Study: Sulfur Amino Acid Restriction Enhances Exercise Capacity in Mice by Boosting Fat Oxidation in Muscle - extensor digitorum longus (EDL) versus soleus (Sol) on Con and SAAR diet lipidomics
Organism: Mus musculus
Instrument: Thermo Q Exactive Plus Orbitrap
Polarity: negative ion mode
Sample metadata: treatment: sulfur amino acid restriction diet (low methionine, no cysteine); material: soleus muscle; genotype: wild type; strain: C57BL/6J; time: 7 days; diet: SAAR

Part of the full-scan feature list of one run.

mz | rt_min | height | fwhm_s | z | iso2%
309.280 | 12.27 | 2.3e6 | 8 | 1 | -
745.503 | 12.27 | 7.6e5 | 8 | 1 | 13
715.600 | 12.32 | 6.4e6 | 11 | 1 | 17
718.575 | 12.32 | 4.8e6 | 11 | 1 | 12
691.556 | 12.32 | 3.5e6 | 10 | 1 | 31
373.313 | 12.34 | 2.1e6 | 10 | 1 | 2
507.478 | 12.41 | 2.5e6 | 10 | 1 | 7
654.303 | 12.41 | 2.4e6 | 10 | 1 | 4
386.343 | 12.43 | 3.3e6 | 9 | 1 | 4
255.822 | 12.55 | 7.2e5 | 55 | - | -
257.819 | 12.55 | 6.8e5 | 55 | - | -
297.280 | 12.62 | 1.1e7 | 10 | 1 | 2
915.600 | 12.65 | 1.9e6 | 10 | 1 | 20
672.294 | 12.65 | 1.7e6 | 9 | 1 | 5
951.577 | 12.65 | 7.1e5 | 10 | 1 | 47
717.572 | 12.67 | 7.2e5 | 17 | - | -
741.616 | 12.69 | 1.6e6 | 17 | - | -
744.590 | 12.69 | 1.3e6 | 14 | 1 | -
747.519 | 12.77 | 4.0e6 | 10 | 1 | 12
457.369 | 12.84 | 6.8e5 | 10 | 1 | -
909.550 | 12.86 | 3.0e6 | 11 | 1 | -
861.550 | 12.86 | 1.1e6 | 10 | - | -
885.550 | 12.88 | 8.4e6 | 11 | 1 | 17
836.545 | 12.91 | 3.6e6 | 10 | 1 | -
788.545 | 12.91 | 1.3e6 | 18 | 1 | 14
459.327 | 12.98 | 1.5e6 | 14 | 1 | 5
834.529 | 13.02 | 4.2e6 | 14 | 1 | -
734.310 | 13.05 | 1.2e6 | 10 | 1 | 6
911.564 | 13.05 | 7.5e5 | 11 | 1 | 15
726.637 | 13.09 | 9.4e6 | 10 | 1 | 11
699.618 | 13.09 | 6.2e6 | 10 | 1 | 33
625.427 | 13.09 | 7.2e5 | 10 | 1 | 11
709.647 | 13.09 | 6.2e5 | 8 | 1 | 16
761.582 | 13.12 | 1.3e7 | 10 | - | -
723.663 | 13.12 | 1.1e7 | 10 | 1 | 13
367.358 | 13.12 | 2.5e6 | 14 | 1 | 4
823.624 | 13.12 | 2.1e6 | 15 | 1 | -
862.560 | 13.14 | 6.9e6 | 13 | 1 | -
672.293 | 13.16 | 6.1e6 | 10 | 1 | 4
814.560 | 13.16 | 2.6e6 | 18 | 1 | -
818.534 | 13.16 | 1.3e6 | 10 | 1 | 15
311.472 | 13.16 | 6.7e5 | 11 | 1 | -
832.549 | 13.16 | 6.4e5 | 11 | 1 | -
797.603 | 13.19 | 8.7e5 | 13 | 1 | -
311.296 | 13.21 | 8.5e7 | 8 | 1 | 2
743.631 | 13.21 | 4.9e7 | 13 | 1 | 14
746.605 | 13.21 | 2.7e7 | 14 | 1 | 13
719.587 | 13.21 | 1.9e7 | 13 | 1 | 36
843.592 | 13.21 | 6.2e6 | 15 | 1 | 21
995.912 | 13.21 | 3.4e6 | 8 | 1 | 24
393.299 | 13.21 | 2.1e6 | 10 | 1 | -
623.599 | 13.21 | 9.6e5 | 8 | 1 | 15
729.616 | 13.23 | 1.4e6 | 17 | 1 | 16
764.545 | 13.28 | 4.3e6 | 10 | 1 | 11
848.544 | 13.28 | 8.0e5 | 10 | 1 | -
337.311 | 13.35 | 1.2e6 | 13 | 1 | -
760.492 | 13.37 | 2.3e6 | 10 | 1 | 13
838.561 | 13.37 | 1.7e6 | 13 | 1 | -
850.560 | 13.37 | 9.6e5 | 10 | 1 | 35
381.374 | 13.40 | 2.0e6 | 18 | 1 | 4
912.575 | 13.40 | 7.2e5 | 10 | 1 | 26
549.525 | 13.42 | 2.5e6 | 10 | 1 | 8
970.578 | 13.42 | 9.3e5 | 11 | 1 | 19
888.576 | 13.44 | 1.5e7 | 10 | 1 | 16
840.577 | 13.49 | 3.2e6 | 11 | 1 | 16
790.561 | 13.54 | 1.3e7 | 13 | 1 | 13
682.334 | 13.54 | 1.3e6 | 11 | 1 | 7
746.639 | 13.54 | 6.3e5 | 13 | - | -
220.147 | 13.54 | 6.3e5 | 11 | 1 | -
741.615 | 13.56 | 9.4e5 | 10 | - | -
872.563 | 13.56 | 8.8e5 | 13 | 1 | 22
700.325 | 13.61 | 2.4e7 | 10 | 1 | 6
703.300 | 13.63 | 1.1e6 | 8 | 1 | -
686.310 | 13.63 | 8.9e5 | 8 | 1 | 24
409.311 | 13.63 | 8.3e5 | 10 | - | -
676.280 | 13.63 | 7.1e5 | 8 | 1 | 30
690.284 | 13.65 | 6.1e6 | 10 | 1 | 5
666.239 | 13.65 | 1.3e6 | 8 | 1 | 34
786.508 | 13.68 | 1.5e7 | 10 | 1 | 13
868.511 | 13.68 | 1.1e6 | 8 | 1 | 17
738.509 | 13.70 | 9.4e5 | 8 | 1 | 10
325.311 | 13.75 | 3.4e6 | 8 | 1 | 3
672.273 | 13.77 | 2.3e6 | 10 | 1 | 7
282.280 | 13.77 | 1.6e6 | 10 | 1 | -
867.549 | 13.77 | 7.2e5 | 18 | 1 | -
946.579 | 13.79 | 3.3e6 | 15 | 1 | -
840.533 | 13.79 | 2.3e6 | 15 | 1 | 39
997.867 | 13.79 | 1.0e6 | 17 | 1 | 41
850.561 | 13.79 | 1.0e6 | 11 | 1 | -
864.576 | 13.82 | 1.1e8 | 11 | 1 | 16
836.524 | 13.82 | 1.2e6 | 11 | 1 | 16
549.525 | 13.82 | 7.0e5 | 13 | 1 | -
816.576 | 13.84 | 2.8e7 | 11 | 1 | 13
739.657 | 13.84 | 5.1e6 | 42 | 1 | 13
745.609 | 13.84 | 9.7e5 | 11 | - | -
790.535 | 13.84 | 7.3e5 | 11 | 1 | -
662.328 | 13.86 | 1.3e6 | 10 | 1 | -
840.576 | 13.89 | 2.1e7 | 11 | 1 | -
409.311 | 13.91 | 1.3e7 | 8 | 1 | 5
898.578 | 13.91 | 8.7e5 | 14 | 1 | 15
